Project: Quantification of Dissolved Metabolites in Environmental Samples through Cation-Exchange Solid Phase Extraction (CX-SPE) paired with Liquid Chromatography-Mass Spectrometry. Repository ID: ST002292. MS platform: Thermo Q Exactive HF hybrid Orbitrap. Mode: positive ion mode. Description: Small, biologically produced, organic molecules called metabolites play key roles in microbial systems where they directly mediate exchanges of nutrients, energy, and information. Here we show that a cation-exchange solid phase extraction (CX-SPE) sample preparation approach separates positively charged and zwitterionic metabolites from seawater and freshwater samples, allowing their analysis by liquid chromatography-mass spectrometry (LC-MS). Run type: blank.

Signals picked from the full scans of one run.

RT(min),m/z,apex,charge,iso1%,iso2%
14.76,270.885,5.4e4,-,-,-
14.76,166.917,3.6e4,-,-,-
14.76,495.959,2.3e4,-,-,-
14.76,254.916,2.2e4,-,-,-
14.76,292.872,1.9e4,-,-,-
14.76,89.060,1.7e4,-,-,-
14.78,180.895,7.5e4,-,-,-
14.78,516.797,1.7e4,-,-,-
14.78,412.390,1.6e4,-,-,-
14.80,126.078,2.0e4,-,-,-
14.81,306.852,1.1e5,-,-,-
14.81,404.820,1.1e5,-,-,-
14.81,473.976,9.8e4,-,-,-
14.81,300.844,3.7e4,-,-,-
14.81,426.802,2.9e4,-,-,-
14.81,346.845,2.4e4,-,-,-
14.81,322.826,2.3e4,-,-,-
14.81,286.866,2.0e4,-,-,-
14.81,224.100,1.9e4,-,-,-
14.81,313.997,1.6e4,-,-,-
14.83,524.769,5.4e4,-,-,-
14.83,420.793,2.1e4,-,-,-
14.83,312.041,1.9e4,-,-,-
14.83,644.719,1.8e4,-,-,-
14.83,230.150,1.7e4,-,-,-
14.84,184.949,9.1e4,-,-,-
14.84,304.899,4.9e4,-,-,-
14.84,424.848,2.7e4,-,-,-
14.84,504.782,1.8e4,-,-,-
14.84,713.875,1.7e4,-,-,-
14.88,183.965,1.2e5,-,-,-
14.88,240.906,7.8e4,-,-,-
14.88,158.913,5.5e4,-,-,-
14.88,296.046,4.0e4,-,-,-
14.88,335.102,3.4e4,-,-,-
14.88,455.860,2.2e4,-,-,-
14.89,451.994,1.8e4,-,-,-
14.91,492.877,5.7e4,-,-,-
14.91,607.870,5.0e4,-,-,-
14.91,602.915,4.0e4,-,-,-
14.91,216.079,3.5e4,-,-,-
14.91,597.960,3.2e4,-,-,-
14.91,121.967,1.7e4,-,-,-
14.92,487.921,5.8e4,-,-,-
14.92,235.951,3.9e4,-,-,-
14.92,251.992,3.7e4,-,-,-
14.92,223.977,3.4e4,-,-,-
14.92,717.909,3.3e4,-,-,-
14.92,363.016,2.6e4,-,-,-
14.92,259.929,2.0e4,-,-,-
14.92,218.975,1.9e4,-,-,-
14.92,293.098,1.9e4,-,-,-
14.92,228.123,1.8e4,-,-,-
14.94,252.977,1.2e5,-,-,-
14.94,248.022,6.6e4,-,-,-
14.94,482.965,4.7e4,-,-,-
14.94,727.820,2.5e4,-,-,-
14.94,179.010,2.4e4,-,-,-
14.94,230.995,2.1e4,-,-,-
14.94,229.200,1.7e4,-,-,-
14.94,144.081,1.6e4,-,-,-
14.94,478.010,1.6e4,-,-,-
14.96,217.077,1.1e5,-,-,-
14.96,60.067,9.8e4,-,-,-
14.96,290.073,6.8e4,-,-,-
14.96,712.954,2.3e4,-,-,-
14.97,265.004,1.1e5,-,-,-
14.97,372.927,7.0e4,-,-,-
14.97,367.972,4.8e4,-,-,-
14.97,722.865,3.0e4,-,-,-
14.97,236.890,1.7e4,-,-,-
14.97,397.399,1.7e4,-,-,-
14.97,108.081,1.7e4,-,-,-
14.97,370.963,1.6e4,-,-,-
15.02,377.882,6.6e4,-,-,-
15.02,349.118,5.8e4,-,-,-
15.02,497.832,5.1e4,-,-,-
15.02,612.826,4.2e4,-,-,-
15.02,732.775,2.2e4,-,-,-
15.02,737.730,2.2e4,-,-,-
15.02,312.276,1.7e4,-,-,-
15.04,220.916,1.2e5,-,-,-
15.04,278.862,9.5e4,-,-,-
15.04,340.866,7.6e4,-,-,-
15.04,622.736,6.0e4,-,-,-
15.04,252.138,5.2e4,-,-,-
15.04,460.815,5.1e4,-,-,-
15.04,617.781,5.1e4,-,-,-
15.04,384.832,4.4e4,-,-,-
15.04,144.935,4.1e4,-,-,-
15.04,742.686,2.5e4,-,-,-
15.04,713.875,2.0e4,-,-,-
15.05,502.787,1.1e5,-,-,-
15.05,264.884,7.0e4,-,-,-
15.05,398.812,5.7e4,-,-,-
15.05,105.045,5.0e4,-,-,-
15.05,518.761,3.1e4,-,-,-
15.05,580.764,2.6e4,-,-,-
15.05,98.985,1.7e4,-,-,-
15.05,356.023,1.7e4,-,-,-
15.05,158.097,1.6e4,-,-,-
15.05,152.048,1.6e4,-,-,-
15.05,134.071,1.5e4,-,-,-
15.07,404.820,1.0e5,-,-,-
15.07,272.970,1.0e5,-,-,-
15.07,593.926,5.0e4,-,-,-
15.07,104.108,5.0e4,-,-,-
15.07,524.770,4.8e4,-,-,-
15.07,300.844,4.1e4,-,-,-
15.07,396.926,3.5e4,-,-,-
15.07,644.719,2.3e4,-,-,-
15.07,591.404,2.1e4,-,-,-
15.07,313.997,1.9e4,-,-,-
15.07,546.752,1.7e4,-,-,-
15.07,406.815,1.7e4,-,-,-
15.07,516.875,1.6e4,-,-,-
15.09,276.976,3.9e4,-,-,-
15.09,426.802,3.6e4,-,-,-
15.09,322.826,2.5e4,-,-,-
15.09,420.793,2.1e4,-,-,-
15.10,306.852,1.3e5,-,-,-
15.10,166.917,4.0e4,-,-,-
15.10,448.784,1.8e4,-,-,-
15.12,495.958,2.2e4,-,-,-
15.14,180.895,8.1e4,-,-,-
15.14,346.845,4.3e4,-,-,-
15.14,397.991,1.7e4,-,-,-
15.17,342.901,1.6e4,-,-,-
15.18,198.124,2.0e4,-,-,-
15.18,326.852,1.7e4,-,-,-
15.25,250.051,4.7e4,-,-,-
15.25,245.079,2.3e4,-,-,-
15.25,412.817,2.1e4,-,-,-
15.27,376.009,4.8e4,-,-,-
15.27,294.952,4.1e4,-,-,-
15.27,220.887,3.9e4,-,-,-
15.27,222.879,2.7e4,-,-,-
15.27,420.878,2.0e4,-,-,-
15.27,376.850,1.8e4,-,-,-
15.29,105.045,4.9e4,-,-,-
15.29,262.872,2.1e4,-,-,-
15.37,156.949,1.8e4,-,-,-
15.39,360.868,2.1e4,-,-,-
15.40,289.971,2.7e4,-,-,-
15.40,193.095,2.2e4,-,-,-
15.40,209.154,1.6e4,-,-,-
15.48,105.045,4.7e4,-,-,-
15.53,328.844,1.6e4,-,-,-
15.55,105.045,4.6e4,-,-,-
15.57,405.200,3.7e4,-,-,-
15.58,412.390,1.6e4,-,-,-
15.71,213.094,1.6e4,-,-,-
15.79,105.045,4.9e4,-,-,-
15.88,156.991,1.0e5,-,-,-
15.88,113.108,6.4e4,-,-,-
15.88,115.965,4.2e4,-,-,-
15.88,158.986,3.3e4,-,-,-
15.94,105.045,4.0e4,-,-,-
15.99,180.109,2.2e4,-,-,-
15.99,292.036,1.8e4,-,-,-
16.01,91.030,1.4e5,-,-,-
16.01,213.094,1.7e4,-,-,-
16.06,212.033,7.4e4,-,-,-
16.07,180.982,1.9e4,-,-,-
16.12,105.045,4.8e4,-,-,-
16.14,207.018,6.7e4,-,-,-
16.14,164.971,2.5e4,-,-,-
16.17,200.969,2.7e4,-,-,-
16.19,141.984,3.1e4,-,-,-
16.19,209.013,2.9e4,-,-,-
16.19,186.953,2.6e4,-,-,-
16.19,108.045,1.6e4,-,-,-
16.19,216.980,1.6e4,-,-,-
16.22,120.081,1.7e4,-,-,-
16.24,178.986,5.3e4,-,-,-
16.24,208.934,4.3e4,-,-,-
16.27,139.988,7.3e4,-,-,-
16.27,230.917,5.1e4,-,-,-
16.27,232.912,1.8e4,-,-,-
16.27,169.002,1.6e4,-,-,-
16.29,214.984,3.3e4,-,-,-
16.29,194.998,2.6e4,-,-,-
16.32,105.045,4.0e4,-,-,-
16.34,222.950,2.5e4,-,-,-
16.39,165.991,1.6e4,-,-,-
16.41,210.930,2.0e4,-,-,-
16.44,193.002,6.1e4,-,-,-
16.54,520.838,1.9e4,-,-,-
16.54,232.998,1.8e4,-,-,-
16.55,276.962,1.7e4,-,-,-
16.59,141.091,1.5e4,-,-,-
16.64,105.045,4.9e4,-,-,-
16.64,250.025,3.2e4,-,-,-
16.64,254.980,1.9e4,-,-,-
16.65,126.970,3.8e4,-,-,-
16.70,442.860,2.2e4,-,-,-
16.72,404.859,2.1e4,-,-,-
16.80,105.045,4.2e4,-,-,-
16.85,70.066,9.2e4,-,-,-
16.85,96.056,6.3e4,-,-,-
16.85,112.062,5.8e4,-,-,-
16.85,212.075,4.7e4,-,-,-
16.85,120.056,3.7e4,-,-,-
16.85,120.081,2.0e4,-,-,-
16.85,108.045,1.9e4,-,-,-
16.85,148.112,1.6e4,-,-,-
16.85,144.081,1.6e4,-,-,-
16.85,85.051,1.6e4,-,-,-
16.88,84.081,1.7e4,-,-,-
16.92,155.087,6.3e4,-,-,-
16.92,449.338,4.6e4,-,-,-
17.03,344.892,3.7e4,-,-,-
17.03,133.097,3.2e4,-,-,-
17.05,176.140,1.7e4,-,-,-
17.16,399.891,2.2e4,-,-,-
17.23,184.889,5.7e4,-,-,-
17.24,162.907,2.9e4,-,-,-
17.26,224.882,2.9e4,-,-,-
17.29,105.045,4.0e4,-,-,-
17.36,391.961,2.1e4,-,-,-
17.38,400.888,8.0e4,-,-,-
17.38,322.910,6.0e4,-,-,-
17.39,536.166,1.6e4,-,-,-
17.41,105.045,4.1e4,-,-,-
17.49,244.933,4.1e4,-,-,-
17.49,382.877,3.2e4,-,-,-
17.51,422.870,4.3e4,-,-,-
17.57,266.915,3.7e4,-,-,-
17.57,396.917,3.7e4,-,-,-
17.57,401.888,2.0e4,-,-,-
17.57,321.914,1.8e4,-,-,-
17.59,212.075,3.8e4,-,-,-
17.65,120.081,1.6e4,-,-,-
17.65,213.094,1.6e4,-,-,-
17.67,61.062,5.1e4,-,-,-
17.77,105.045,3.6e4,-,-,-
17.79,304.900,2.8e4,-,-,-
18.10,450.341,1.6e4,-,-,-
18.11,87.092,1.0e5,-,-,-
18.34,112.062,4.8e4,-,-,-
18.34,120.081,1.9e4,-,-,-
18.34,108.045,1.7e4,-,-,-
18.34,85.051,1.6e4,-,-,-
18.41,108.081,1.5e4,-,-,-
18.43,212.074,4.6e4,-,-,-
18.49,105.045,3.3e4,-,-,-
18.61,458.025,1.7e4,-,-,-
18.65,61.068,4.1e4,-,-,-
18.65,506.853,1.7e4,-,-,-
18.70,366.875,1.7e4,-,-,-
18.74,256.059,3.3e4,-,-,-
18.87,97.992,1.2e5,-,-,-
19.05,464.883,1.6e4,-,-,-
19.07,278.903,3.2e4,-,-,-
19.07,105.045,3.1e4,-,-,-
19.23,87.092,1.2e5,-,-,-
19.25,202.180,2.2e4,-,-,-
19.25,141.114,1.7e4,-,-,-
19.25,206.046,1.7e4,-,-,-
19.29,285.229,1.7e4,-,-,-
19.38,105.045,3.1e4,-,-,-
19.61,87.092,1.1e5,-,-,-
19.61,120.081,1.7e4,-,-,-
19.62,112.062,5.8e4,-,-,-
19.62,120.056,3.5e4,-,-,-
19.62,107.061,3.0e4,-,-,-
19.62,97.051,2.2e4,-,-,-
19.62,70.041,1.8e4,-,-,-
19.62,144.081,1.8e4,-,-,-
19.62,134.097,1.7e4,-,-,-
19.71,346.845,2.0e4,-,-,-
19.74,105.045,2.9e4,-,-,-
19.79,82.946,2.3e4,-,-,-
19.90,197.017,1.6e4,-,-,-
19.95,175.119,2.2e4,-,-,-
20.00,80.949,5.4e4,-,-,-
20.00,130.958,2.4e4,-,-,-
20.20,362.024,3.2e4,-,-,-
20.26,105.045,3.1e4,-,-,-
20.46,105.045,2.9e4,-,-,-
20.46,220.926,1.7e4,-,-,-
20.48,424.865,2.2e4,-,-,-
20.57,296.053,4.3e4,-,-,-
20.57,380.900,2.7e4,-,-,-
20.57,108.045,1.9e4,-,-,-
20.59,290.884,3.1e4,-,-,-
20.59,382.849,1.6e4,-,-,-
20.63,115.123,2.6e4,-,-,-
20.63,120.941,1.7e4,-,-,-
20.74,166.975,3.9e4,-,-,-
20.74,123.041,2.3e4,-,-,-
20.74,198.001,2.1e4,-,-,-
20.74,398.841,1.5e4,-,-,-
20.76,270.885,1.1e5,-,-,-
20.76,208.939,2.2e4,-,-,-
20.76,146.926,1.9e4,-,-,-
20.85,274.936,1.6e4,-,-,-
20.89,78.956,4.4e4,-,-,-
20.90,140.959,3.5e4,-,-,-
20.90,374.858,1.6e4,-,-,-
20.94,402.016,2.1e4,-,-,-
20.94,326.852,1.8e4,-,-,-
20.97,186.912,5.1e4,-,-,-
20.98,164.930,5.0e4,-,-,-
21.02,526.884,2.0e4,-,-,-
21.02,374.904,2.0e4,-,-,-
21.03,252.025,2.9e4,-,-,-
21.03,240.919,2.5e4,-,-,-
21.07,222.950,1.7e4,-,-,-
21.08,310.878,9.2e4,-,-,-
21.08,184.920,3.3e4,-,-,-
21.08,300.885,3.3e4,-,-,-
21.08,446.847,2.2e4,-,-,-
21.10,142.948,2.9e4,-,-,-
21.10,119.040,2.3e4,-,-,-
21.10,308.886,1.8e4,-,-,-
21.18,193.002,4.0e4,-,-,-
21.21,178.986,3.9e4,-,-,-
21.23,262.872,2.0e4,-,-,-
21.26,143.040,8.2e4,-,-,-
21.26,139.123,5.5e4,-,-,-
21.26,141.984,1.7e4,-,-,-
21.28,226.905,4.2e4,-,-,-
21.29,181.034,1.1e5,-,-,-
21.29,157.029,2.0e4,-,-,-
21.31,113.108,6.7e4,-,-,-
21.31,227.176,2.4e4,-,-,-
21.33,202.922,7.2e4,-,-,-
21.33,402.883,3.6e4,-,-,-
21.33,203.956,1.9e4,-,-,-
21.33,464.883,1.9e4,-,-,-
21.34,145.076,1.4e5,-,-,-
21.34,250.892,5.0e4,-,-,-
21.34,186.953,2.2e4,-,-,-
21.34,486.865,2.1e4,-,-,-
21.34,232.912,2.1e4,-,-,-
21.34,328.844,2.1e4,-,-,-
21.34,164.971,1.9e4,-,-,-
21.34,353.936,1.9e4,-,-,-
21.34,103.956,1.8e4,-,-,-
21.34,458.025,1.6e4,-,-,-
21.36,268.894,3.6e4,-,-,-
21.36,202.934,3.2e4,-,-,-
21.36,413.988,2.9e4,-,-,-
21.36,214.984,2.1e4,-,-,-
21.36,416.842,1.7e4,-,-,-
21.38,340.883,8.5e4,-,-,-
21.38,296.918,5.0e4,-,-,-
21.38,230.917,4.9e4,-,-,-
21.38,376.849,3.8e4,-,-,-
21.38,162.929,3.6e4,-,-,-
21.38,120.024,2.1e4,-,-,-
21.38,210.930,2.1e4,-,-,-
21.38,200.968,1.9e4,-,-,-
21.38,270.909,1.7e4,-,-,-
21.38,154.990,1.5e4,-,-,-
21.39,411.990,6.7e4,-,-,-
21.39,294.874,1.6e4,-,-,-
21.39,180.982,1.5e4,-,-,-
21.41,318.901,5.6e4,-,-,-
21.41,180.045,5.2e4,-,-,-
21.41,380.875,4.2e4,-,-,-
21.41,208.934,4.0e4,-,-,-
21.41,244.906,2.2e4,-,-,-
21.41,251.991,1.7e4,-,-,-
21.42,116.002,1.9e4,-,-,-
21.44,332.869,2.4e4,-,-,-
21.46,96.958,2.6e4,-,-,-
21.46,286.859,2.2e4,-,-,-
21.47,292.876,4.7e4,-,-,-
21.47,129.957,3.8e4,-,-,-
21.47,161.050,3.3e4,-,-,-
21.49,164.007,1.0e5,-,-,-
21.49,218.937,3.0e4,-,-,-
21.49,121.966,2.3e4,-,-,-
21.49,136.950,1.8e4,-,-,-
21.52,116.028,1.7e4,-,-,-
21.54,97.053,3.4e4,-,-,-
